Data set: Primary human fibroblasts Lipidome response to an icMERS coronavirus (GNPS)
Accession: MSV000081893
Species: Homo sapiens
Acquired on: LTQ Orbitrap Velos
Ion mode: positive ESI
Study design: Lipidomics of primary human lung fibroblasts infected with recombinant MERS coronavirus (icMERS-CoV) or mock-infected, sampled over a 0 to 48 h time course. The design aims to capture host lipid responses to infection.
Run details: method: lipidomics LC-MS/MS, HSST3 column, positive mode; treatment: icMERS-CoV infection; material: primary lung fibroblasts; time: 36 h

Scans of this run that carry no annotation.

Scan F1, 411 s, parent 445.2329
major [> 40 %]: [295.1838, 429.1453]
moderate [10–40 %]: [255.0999, 296.1727, 329.1920, 413.2662, 427.3419, 428.4518]
minor [≤ 10 %]: [195.1012, 239.0983, 253.1522, 371.3127, 385.3034, 415.2754]

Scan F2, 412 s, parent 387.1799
major [> 40 %]: [105.0768, 281.1540]
moderate [10–40 %]: [127.0102, 263.0973, 265.1317, 369.2315]
minor [≤ 10 %]: [97.0409, 109.0724, 119.0609, 137.0565, 145.0094, 233.1048, 245.0837, 370.2610]

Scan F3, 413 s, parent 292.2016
major [> 40 %]: [209.1254, 274.2198]
moderate [10–40 %]: [260.1551, 273.2095, 275.1410]
minor [≤ 10 %]: [164.1378, 218.1508, 221.2337, 232.1533, 234.2628, 246.2353, 256.1550, 257.1900, 264.2288]

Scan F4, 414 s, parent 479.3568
major [> 40 %]: [392.2914, 462.3647]
moderate [10–40 %]: [292.2225, 403.2885, 421.3045, 447.3257, 461.3781]
minor [≤ 10 %]: [391.2331, 419.1696, 420.3105, 434.3597, 444.3718, 460.3417, 470.1898]

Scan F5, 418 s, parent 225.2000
major [> 40 %]: [155.1077, 207.1939]
moderate [10–40 %]: [208.1771]
minor [≤ 10 %]: [126.1505, 138.1563, 147.1834, 151.1993, 165.1238, 167.1706, 169.0739, 179.2178, 193.1900, 197.2357, 206.2314]

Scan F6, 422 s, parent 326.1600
major [> 40 %]: [243.1165, 308.2411, 309.2005]
moderate [10–40 %]: [291.2729, 294.2987, 298.3351]
minor [≤ 10 %]: [140.1754, 252.2541, 266.2646, 281.3144, 284.2328, 290.2426, 307.2718, 311.3431]

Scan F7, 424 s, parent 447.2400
major [> 40 %]: [289.0979, 387.2821, 388.3424, 389.3195, 402.2653, 429.3337, 431.1642]
moderate [10–40 %]: [181.0563, 216.1551, 376.3632, 400.3261, 415.3549, 428.4108, 430.3176]

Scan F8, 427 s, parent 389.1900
major [> 40 %]: [105.0431, 106.0604, 283.1208, 333.2018]
moderate [10–40 %]: [107.1291, 127.0577, 264.1035, 265.1624, 267.1525, 281.1215, 282.1200, 329.2420, 371.2513, 372.2251]

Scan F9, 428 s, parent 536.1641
major [> 40 %]: [149.0447, 281.0509, 299.0615]
moderate [10–40 %]: [167.0553, 221.0839, 223.0633, 344.9759, 359.0282, 415.0359]
minor [≤ 10 %]: [147.0655, 225.0426, 239.0945, 326.9653, 341.0175]

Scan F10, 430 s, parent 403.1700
major [> 40 %]: [385.2424, 386.3058]
moderate [10–40 %]: [265.1519, 267.1194, 271.2507, 283.1613, 329.1900, 367.3149, 371.3111]
minor [≤ 10 %]: [138.1285, 197.0829, 343.2597, 344.3681, 384.4212]

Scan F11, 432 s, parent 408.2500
major [> 40 %]: [292.2500]
moderate [10–40 %]: [308.2642, 332.2749, 360.2986]
minor [≤ 10 %]: [361.3149, 390.3204, 391.3562]

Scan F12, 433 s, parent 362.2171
major [> 40 %]: [344.2780, 345.2285]
moderate [10–40 %]: [97.0946, 99.0702, 113.1181, 157.1110]
minor [≤ 10 %]: [111.0585, 115.0321, 123.0494, 169.1927, 261.1833, 279.1127, 292.2248, 343.3130]

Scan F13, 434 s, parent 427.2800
major [> 40 %]: [258.1765, 380.3121]
moderate [10–40 %]: [140.1832, 269.2291, 295.2124, 315.3083, 367.2790, 409.2861, 410.3238]
minor [≤ 10 %]: [123.0625, 255.0827, 279.1617, 353.3528, 395.3078]

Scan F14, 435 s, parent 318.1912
major [> 40 %]: [300.1750, 301.1152]
moderate [10–40 %]: [113.0489, 157.1157, 258.2071, 283.1432, 286.1129, 299.3533]
minor [≤ 10 %]: [204.1336, 244.1258, 255.1609, 259.1508, 260.2550, 275.1664]

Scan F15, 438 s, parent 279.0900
major [> 40 %]: [279.0932]
minor [≤ 10 %]: [164.1069, 178.1226, 249.1121, 258.1703, 261.1477]

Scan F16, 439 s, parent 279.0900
major [> 40 %]: [261.1776]
moderate [10–40 %]: [205.0580, 221.1208, 243.1700]
minor [≤ 10 %]: [149.0128, 151.1613, 164.1459, 193.1189, 203.1602, 212.1801, 219.1140, 223.1368, 233.1984, 260.1770]

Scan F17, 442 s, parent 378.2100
major [> 40 %]: [360.2796, 361.2298]
moderate [10–40 %]: [239.1971, 248.2037, 277.2932, 292.2941, 294.2687, 301.2224, 318.2443, 332.2078, 346.2882]
minor [≤ 10 %]: [97.0963, 304.3758, 359.2817]

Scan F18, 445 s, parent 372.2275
major [> 40 %]: [288.1472, 327.1981, 355.1858]
moderate [10–40 %]: [340.2945, 354.2577]
minor [≤ 10 %]: [240.1891, 260.2151, 270.1177, 289.1652, 309.3018, 312.2002, 326.2923, 337.3291, 356.1161]

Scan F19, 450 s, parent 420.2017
major [> 40 %]: [220.1385, 403.2796]
moderate [10–40 %]: [292.2105, 374.3646, 402.3597]
minor [≤ 10 %]: [283.1979, 318.1899, 361.3628, 362.3174, 369.3442, 375.3986, 376.4503, 385.3296, 388.4086]

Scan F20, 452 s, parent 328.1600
major [> 40 %]: [310.2084, 311.1644]
moderate [10–40 %]: [230.2333, 245.0228, 252.1237, 270.3051, 283.2385, 293.2905, 296.1977]
minor [≤ 10 %]: [251.1700, 256.1697, 268.1940, 282.2275, 313.2757]

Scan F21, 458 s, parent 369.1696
major [> 40 %]: [105.0677]
moderate [10–40 %]: [233.1160, 249.0819, 309.1969, 337.1816, 351.2474]
minor [≤ 10 %]: [118.9898, 185.0517, 197.1008, 263.1081, 277.1956, 293.2411, 295.2098, 311.2488]

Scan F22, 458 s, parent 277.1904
major [> 40 %]: [245.1503]
moderate [10–40 %]: [149.0230, 149.0593, 233.1502]
minor [≤ 10 %]: [123.0801, 137.0957, 175.0748, 189.0903, 203.1175, 217.0851, 217.1218, 231.1374, 247.1662, 259.1315]

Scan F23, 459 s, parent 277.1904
major [> 40 %]: [149.0749, 203.0730, 245.2194, 259.1989]
moderate [10–40 %]: [205.0999, 217.1584, 219.1929, 221.1689, 231.1158, 235.1776]
minor [≤ 10 %]: [155.1815, 181.1543, 241.2386, 249.1823]

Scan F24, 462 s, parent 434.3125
major [> 40 %]: [376.2911, 389.1755, 392.2368]
moderate [10–40 %]: [292.2134, 350.2626, 388.2477, 416.3363, 417.2791]
minor [≤ 10 %]: [304.1833, 371.2865, 374.2891, 377.1639, 398.2948, 402.3100]

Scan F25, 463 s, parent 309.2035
major [> 40 %]: [277.1868, 291.2264]
moderate [10–40 %]: [239.1324, 251.2171, 263.2837]
minor [≤ 10 %]: [181.0652, 207.1238, 221.1662, 233.1802, 245.2723, 249.2104, 255.3046, 267.2397, 273.1628]

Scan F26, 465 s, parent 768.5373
major [> 40 %]: [733.6636, 736.6233, 737.6744, 750.6375, 751.5842]
moderate [10–40 %]: [393.3578, 627.6509, 639.3423, 670.6871, 696.2225, 708.9071, 722.4204, 727.1362, 732.5468]

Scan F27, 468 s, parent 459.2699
major [> 40 %]: [321.3129, 403.3409, 427.3978, 441.3667]
moderate [10–40 %]: [233.1552, 253.2133, 277.2543, 309.2993, 385.2888, 399.3471, 401.3240, 412.4446, 424.3948, 442.4256]

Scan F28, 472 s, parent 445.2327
major [> 40 %]: [429.1563]
moderate [10–40 %]: [427.3460, 428.3332]
minor [≤ 10 %]: [253.1835, 271.1834, 304.1004, 311.2932, 329.2339, 371.3963, 385.2309, 399.3341, 413.2980, 415.2670, 429.7640]

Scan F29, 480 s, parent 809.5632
major [> 40 %]: [434.1829, 624.6137, 791.5702, 809.5704]
moderate [10–40 %]: [461.3727, 537.6204, 549.3634, 623.6089, 677.5186, 679.5492, 737.3820, 773.8705, 777.5186, 792.5044]

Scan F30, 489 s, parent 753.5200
major [> 40 %]: [376.2586, 377.2615, 378.2647]
moderate [10–40 %]: [275.1721]
minor [≤ 10 %]: [123.0819, 133.8757, 137.0804, 148.8891, 381.8025, 525.0732, 562.7402, 641.5491, 714.1145, 739.2985]

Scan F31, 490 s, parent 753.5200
major [> 40 %]: [376.2926, 377.2963, 378.2651]
minor [≤ 10 %]: [379.2224]

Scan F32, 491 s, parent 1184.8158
major [> 40 %]: [1167.9403]
moderate [10–40 %]: [431.4333, 586.6046, 720.3492, 734.5183, 1019.4680, 1082.2695, 1083.0245, 1149.0576]
minor [≤ 10 %]: [225.1231, 1100.0480, 1112.7562, 1123.0769, 1167.1261]

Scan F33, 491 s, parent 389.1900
major [> 40 %]: [105.0697, 106.0732, 389.1943]
moderate [10–40 %]: [106.8804, 129.0837, 167.0327, 167.9376, 184.9272, 198.1011, 261.1318, 291.1800, 383.3872]

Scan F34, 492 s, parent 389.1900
major [> 40 %]: [105.0325, 106.0767, 282.1396, 283.0803, 371.3476]
moderate [10–40 %]: [107.0214, 127.0579, 128.0347, 203.0821, 235.1382, 264.1143, 265.1679, 267.1561, 330.3402]

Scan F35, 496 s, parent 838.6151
major [> 40 %]: [653.6423]
moderate [10–40 %]: [821.4227]
minor [≤ 10 %]: [367.2447, 650.4984, 652.6912, 757.5281, 778.3191, 779.5105, 780.5410, 794.1222, 800.6127, 806.4762, 808.2697, 820.6777]

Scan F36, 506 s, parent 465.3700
major [> 40 %]: [376.3142, 377.2907, 378.2517]
moderate [10–40 %]: [335.7612, 447.4276]
minor [≤ 10 %]: [335.1596, 337.2144, 352.4240, 391.3906, 405.2486, 407.2720, 409.1624, 433.1564, 448.3732]

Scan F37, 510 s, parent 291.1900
major [> 40 %]: [209.0637, 273.1757, 274.1674]
moderate [10–40 %]: [149.0301, 218.1287, 231.1629, 233.1459, 235.1757, 245.1557, 255.1389, 263.2436]
minor [≤ 10 %]: [163.1644, 249.1401, 272.2196]

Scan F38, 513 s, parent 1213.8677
major [> 40 %]: [807.5829, 894.1095, 1112.7225, 1172.2349, 1196.4985]
moderate [10–40 %]: [509.7232, 630.6564, 802.8976, 814.6903, 850.9484, 1028.7002, 1036.2970, 1100.5026, 1127.0251]

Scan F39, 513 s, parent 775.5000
major [> 40 %]: [398.2403, 399.2438, 400.2465]
minor [≤ 10 %]: [171.1372, 172.1413]

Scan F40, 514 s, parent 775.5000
major [> 40 %]: [398.2531, 399.2707, 400.2762]
minor [≤ 10 %]: [758.5125]

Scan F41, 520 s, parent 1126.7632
major [> 40 %]: [1108.8114, 1109.8937]
moderate [10–40 %]: [346.0964, 533.5299, 683.6431, 784.2930, 844.7124, 850.4413, 906.3593, 977.7424, 1079.4294, 1095.5363]
minor [≤ 10 %]: [639.3947, 1051.8359]

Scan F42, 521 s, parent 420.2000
major [> 40 %]: [220.1324, 403.2103]
moderate [10–40 %]: [123.1166, 163.0750, 336.2270, 376.2585, 402.2739]
minor [≤ 10 %]: [119.0487, 180.1014, 246.1481, 302.2117, 329.1376, 357.2067, 385.2000]

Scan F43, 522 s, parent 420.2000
major [> 40 %]: [220.1361, 402.3162, 403.2490]
moderate [10–40 %]: [376.3352]
minor [≤ 10 %]: [163.0979, 360.3079, 385.1621, 388.3042]

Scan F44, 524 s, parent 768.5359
major [> 40 %]: [751.5977]
moderate [10–40 %]: [376.4143, 393.3785, 398.3055, 524.3035, 656.3621]
minor [≤ 10 %]: [361.1998, 362.2949, 534.5538, 580.3650, 597.0119, 670.3738, 683.2664, 704.1427]

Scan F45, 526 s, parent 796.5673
major [> 40 %]: [778.5178, 779.5519]
moderate [10–40 %]: [399.4401, 421.4390, 611.7312, 698.8077, 712.2220, 726.0115, 752.8739, 760.6455, 761.5873, 764.4863, 766.3306, 787.9049]

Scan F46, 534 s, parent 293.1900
major [> 40 %]: [209.1399, 210.0552, 275.2048]
minor [≤ 10 %]: [219.1674, 235.2331, 257.2467, 274.2857, 276.2042]

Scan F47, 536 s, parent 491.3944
major [> 40 %]: [116.1089, 376.3122, 482.9578]
moderate [10–40 %]: [473.4281]
minor [≤ 10 %]: [171.1235, 403.2775, 430.8111, 431.4153, 433.4288, 455.5126, 456.4017, 459.3420, 474.3733, 483.9634]

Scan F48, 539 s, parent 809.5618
major [> 40 %]: [809.5648]
moderate [10–40 %]: [312.9655, 433.3823, 434.3870, 624.5537, 679.4280, 691.4774, 724.6188, 746.9996, 749.5978, 751.4663, 791.8464, 792.6378]
minor [≤ 10 %]: [768.3513]

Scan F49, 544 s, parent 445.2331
major [> 40 %]: [429.1006]
moderate [10–40 %]: [427.3487]
minor [≤ 10 %]: [195.2085, 311.3262, 341.1511, 369.3144, 371.2437, 377.3470, 385.2853, 387.2939, 409.2873, 413.2166, 436.9253]

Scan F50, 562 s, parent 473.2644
major [> 40 %]: [372.2252, 455.2686]
moderate [10–40 %]: [253.1757, 265.2024, 283.1738, 331.1797, 332.1625, 371.2444, 373.2987, 413.2725, 415.2577, 425.4041, 441.2032, 456.2088]

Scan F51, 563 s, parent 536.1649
major [> 40 %]: [149.0444, 281.0504, 299.0610]
moderate [10–40 %]: [167.0550, 221.0836, 344.9753, 359.0274, 415.0352]
minor [≤ 10 %]: [147.0652, 223.0627, 225.0423, 239.0941, 326.9645, 341.0168]

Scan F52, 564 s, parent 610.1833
major [> 40 %]: [355.0686]
moderate [10–40 %]: [149.0443, 221.0834, 239.0939, 281.0502, 285.0088, 299.0609, 400.9834]
minor [≤ 10 %]: [167.0549, 225.0417, 266.9980, 344.9754, 415.0351, 418.9939]

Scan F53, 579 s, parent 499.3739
major [> 40 %]: [184.1144, 302.1357, 399.2842]
moderate [10–40 %]: [116.0547, 198.1088, 267.2247, 359.3195, 481.3581]
minor [≤ 10 %]: [227.2654, 272.1182, 412.3229, 424.4360, 439.2616, 441.3667]

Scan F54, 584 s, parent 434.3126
major [> 40 %]: [376.2587, 434.3103]
moderate [10–40 %]: [350.2420, 416.2887]
minor [≤ 10 %]: [111.0381, 174.1404, 202.1061, 215.8655, 233.7868, 249.1590, 251.2257, 258.8766, 258.8908, 362.1570]

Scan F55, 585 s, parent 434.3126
major [> 40 %]: [376.2621, 416.3356]
moderate [10–40 %]: [334.7395, 417.2374]
minor [≤ 10 %]: [320.9855, 322.1863, 322.9919, 333.1942, 374.2944, 384.8598, 389.2298, 398.3995, 402.3938, 415.4218]

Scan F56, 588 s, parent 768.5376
major [> 40 %]: [750.7032, 751.5172]
moderate [10–40 %]: [501.3488, 555.3250, 683.5203, 705.6945, 708.4438, 709.5654, 710.5925, 724.0040, 724.6301, 732.6083, 733.6238, 736.5068]

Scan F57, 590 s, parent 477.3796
major [> 40 %]: [102.1134, 209.1104]
moderate [10–40 %]: [364.3743, 376.3433, 390.3164, 459.3969, 460.3163]
minor [≤ 10 %]: [309.3349, 365.4327, 377.3627, 417.4017, 419.3155, 445.4027, 458.6992]

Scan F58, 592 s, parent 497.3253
major [> 40 %]: [410.2201]
moderate [10–40 %]: [123.0412, 361.1637]
minor [≤ 10 %]: [116.1063, 119.0488, 123.0801, 123.1149, 181.0839, 195.0976, 197.0772, 231.1154, 296.2213, 367.2243, 437.3231]

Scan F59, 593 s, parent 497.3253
major [> 40 %]: [410.2440, 479.3241, 497.3246]
moderate [10–40 %]: [423.2914, 437.2545, 439.3686, 465.3445, 478.4825, 480.2997]
minor [≤ 10 %]: [309.2070, 379.2835, 451.3346, 453.3885, 461.3738]

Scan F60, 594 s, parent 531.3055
major [> 40 %]: [376.3154, 430.3961, 471.3166, 473.3900, 513.4643, 514.3391]
moderate [10–40 %]: [341.2211, 387.3613, 411.3549, 418.3637, 429.4221, 457.4380, 495.1239, 499.3282]

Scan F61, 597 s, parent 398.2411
major [> 40 %]: [353.2807, 380.2737, 381.2672]
moderate [10–40 %]: [324.3255, 338.3644, 340.2311, 362.3806, 363.3280, 366.3426, 379.3581]
minor [≤ 10 %]: [119.1078, 120.1523, 335.3125, 354.3014]

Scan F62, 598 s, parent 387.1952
major [> 40 %]: [331.1299]
moderate [10–40 %]: [105.0698, 175.0150, 387.1923]
minor [≤ 10 %]: [231.0774, 275.0675]

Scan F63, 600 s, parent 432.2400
major [> 40 %]: [105.0696, 331.1295, 387.1923]
moderate [10–40 %]: [98.9840, 121.0644, 133.0858, 415.2298]
minor [≤ 10 %]: [129.0542, 147.0651, 208.9521, 267.1233, 348.2267, 362.0273, 414.2695]

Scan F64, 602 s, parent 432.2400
major [> 40 %]: [387.1850, 415.2559]
moderate [10–40 %]: [320.9143, 414.2405]
minor [≤ 10 %]: [319.0451, 322.0239, 322.9990, 344.1348, 369.2935, 388.0668, 397.2362, 400.1797]

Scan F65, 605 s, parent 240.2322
major [> 40 %]: [181.1837, 222.1945]
moderate [10–40 %]: [100.1275, 164.1650]
minor [≤ 10 %]: [97.0621, 114.0994, 125.0525, 138.1598, 140.1740, 160.2106, 169.2035, 170.1228, 198.9186, 205.2289]

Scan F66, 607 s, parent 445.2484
major [> 40 %]: [359.0285]
moderate [10–40 %]: [123.0414, 123.1164, 148.0258, 149.0439, 166.9419, 167.9088, 216.1277, 255.1268, 311.0241, 319.2739, 341.0163, 350.2990, 371.2321]

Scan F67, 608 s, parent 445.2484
major [> 40 %]: [429.1678]
moderate [10–40 %]: [427.3062, 428.2091]
minor [≤ 10 %]: [341.0904, 357.3311, 371.2794, 385.2633, 387.3366, 389.2012, 398.3841, 401.3586, 409.3686, 413.2105, 426.3719]

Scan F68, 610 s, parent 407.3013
major [> 40 %]: [390.3613]
moderate [10–40 %]: [389.3482]
minor [≤ 10 %]: [304.1971, 305.2476, 306.2346, 307.2204, 349.3177, 376.3657]

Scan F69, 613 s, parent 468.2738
major [> 40 %]: [410.2656, 450.3416, 451.3607]
moderate [10–40 %]: [384.3284, 395.3565, 405.2956, 407.3838, 408.3580, 409.3716, 412.1773, 424.4981, 433.3625, 436.3163, 449.3506]

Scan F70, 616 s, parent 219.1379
major [> 40 %]: [201.1818]
moderate [10–40 %]: [119.1252, 123.1473, 135.1359, 149.1692, 159.0450, 161.2072, 163.1231, 177.2112]
minor [≤ 10 %]: [107.0905, 137.1747, 147.1360, 177.8715, 190.1658]

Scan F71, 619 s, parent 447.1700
major [> 40 %]: [391.1057]
moderate [10–40 %]: [335.0433, 447.1678]
minor [≤ 10 %]: [259.0123]

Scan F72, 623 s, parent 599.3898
major [> 40 %]: [184.1727, 216.1298, 298.2350, 499.3949]
moderate [10–40 %]: [302.2356, 385.3117, 467.4320]
minor [≤ 10 %]: [159.1034, 166.2175, 298.9211, 424.3578, 459.3558, 543.1947, 581.6056]

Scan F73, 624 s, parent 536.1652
major [> 40 %]: [149.0446, 281.0506, 299.0612, 415.0357]
moderate [10–40 %]: [167.0551, 221.0836, 223.0629, 344.9756, 359.0278]
minor [≤ 10 %]: [147.0652, 225.0422, 239.0944, 326.9647, 341.0170]

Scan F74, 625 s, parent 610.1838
major [> 40 %]: [355.0688]
moderate [10–40 %]: [149.0444, 221.0836, 239.0941, 281.0504, 285.0089, 299.0609, 400.9836, 415.0355]
minor [≤ 10 %]: [167.0550, 225.0423, 266.9982, 344.9752, 418.9943]

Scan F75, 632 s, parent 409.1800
major [> 40 %]: [391.3219]
moderate [10–40 %]: [140.1157, 349.2613, 351.2712, 363.3828, 377.2762, 390.3321, 392.2427]
minor [≤ 10 %]: [306.3187, 307.3074, 308.2093, 309.3125, 373.3345, 374.3396]

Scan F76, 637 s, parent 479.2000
major [> 40 %]: [392.2898, 423.1658]
moderate [10–40 %]: [447.1997, 461.3547]
minor [≤ 10 %]: [102.1075, 367.1243, 369.2812, 391.4103, 419.3035, 421.3341, 424.0710, 444.2917, 460.4000, 462.3289]

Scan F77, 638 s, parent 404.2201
major [> 40 %]: [376.2589]
moderate [10–40 %]: [251.1609, 292.2016, 302.1864]
minor [≤ 10 %]: [233.1160, 320.1605, 320.1953, 332.1619, 333.2393]

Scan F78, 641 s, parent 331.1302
major [> 40 %]: [175.0418, 275.1274]
moderate [10–40 %]: [231.1724, 313.2419]
minor [≤ 10 %]: [83.0678, 149.0584, 181.0499, 196.2347, 209.2571, 227.1699, 247.2183, 289.1917, 295.3334, 314.1777]

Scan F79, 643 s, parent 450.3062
major [> 40 %]: [308.1961, 392.2529]
moderate [10–40 %]: [209.1162, 374.2423, 377.2614, 394.1124]
minor [≤ 10 %]: [106.8829, 123.0803, 135.0802, 195.1382, 265.1795, 366.1821, 376.2573, 393.1109]

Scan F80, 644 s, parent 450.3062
major [> 40 %]: [392.3381, 433.3415]
moderate [10–40 %]: [376.3239, 377.3270, 432.5054]
minor [≤ 10 %]: [365.3892, 390.2563, 393.3225, 404.4236, 405.3923, 415.4816, 418.4186, 431.8483]

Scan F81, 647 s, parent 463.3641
major [> 40 %]: [376.2587, 407.1009]
moderate [10–40 %]: [275.0074, 351.0380, 463.3584]
minor [≤ 10 %]: [123.0800, 136.8796, 207.9128, 251.1646, 331.1226, 346.3048, 362.6995]

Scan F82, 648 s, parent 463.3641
major [> 40 %]: [376.2988, 407.1286]
moderate [10–40 %]: [445.3325, 446.2112]
minor [≤ 10 %]: [363.2455, 375.3846, 377.1377, 387.4756, 403.2923, 404.3966, 405.2725, 417.4115, 427.3516, 431.3022]

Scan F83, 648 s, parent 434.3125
major [> 40 %]: [376.2588]
moderate [10–40 %]: [98.9840, 165.1024, 308.1964, 333.1365, 389.1981, 416.2871, 434.3143]
minor [≤ 10 %]: [115.0750, 123.0799, 166.1064, 332.1310, 334.7292, 392.2538]

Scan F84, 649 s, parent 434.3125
major [> 40 %]: [376.3177, 389.2408, 416.3170, 417.3052]
moderate [10–40 %]: [320.8713, 322.1162, 322.9851, 325.0219, 332.3219, 334.6835, 374.3572, 388.3589, 392.3858, 402.4218]

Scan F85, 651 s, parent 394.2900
major [> 40 %]: [309.1993, 310.2021, 376.2491]
moderate [10–40 %]: [308.1964]
minor [≤ 10 %]: [208.1149, 374.2430]

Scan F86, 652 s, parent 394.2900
major [> 40 %]: [376.3012]
moderate [10–40 %]: [310.2390, 375.3463]
minor [≤ 10 %]: [309.2174, 374.2838, 377.2042]

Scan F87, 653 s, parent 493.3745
major [> 40 %]: [102.0871, 392.2988]
moderate [10–40 %]: [380.2726, 381.2672, 435.3280, 475.4728, 476.4252]
minor [≤ 10 %]: [261.1695, 391.4403, 417.3892, 433.3348, 457.3873, 461.2467, 463.2635]

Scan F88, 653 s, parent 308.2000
major [> 40 %]: [207.1124, 308.1967]
moderate [10–40 %]: [224.1390]
minor [≤ 10 %]: [102.0914, 123.0552, 225.1230, 290.1872, 291.1703]

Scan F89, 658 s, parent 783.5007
major [> 40 %]: [392.3801, 751.5300, 765.6583, 766.5626]
moderate [10–40 %]: [330.7718, 381.3704, 482.4613, 557.5480, 693.6001, 723.4332, 738.7389, 739.5182, 747.4700, 750.3672]

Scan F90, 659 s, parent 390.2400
major [> 40 %]: [306.2128]
moderate [10–40 %]: [307.1848, 372.2926]
minor [≤ 10 %]: [223.1443, 288.2109, 289.2256, 333.2357, 334.2087, 362.2684, 373.2485]

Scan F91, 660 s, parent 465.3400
major [> 40 %]: [308.1962, 374.2430, 392.2534]
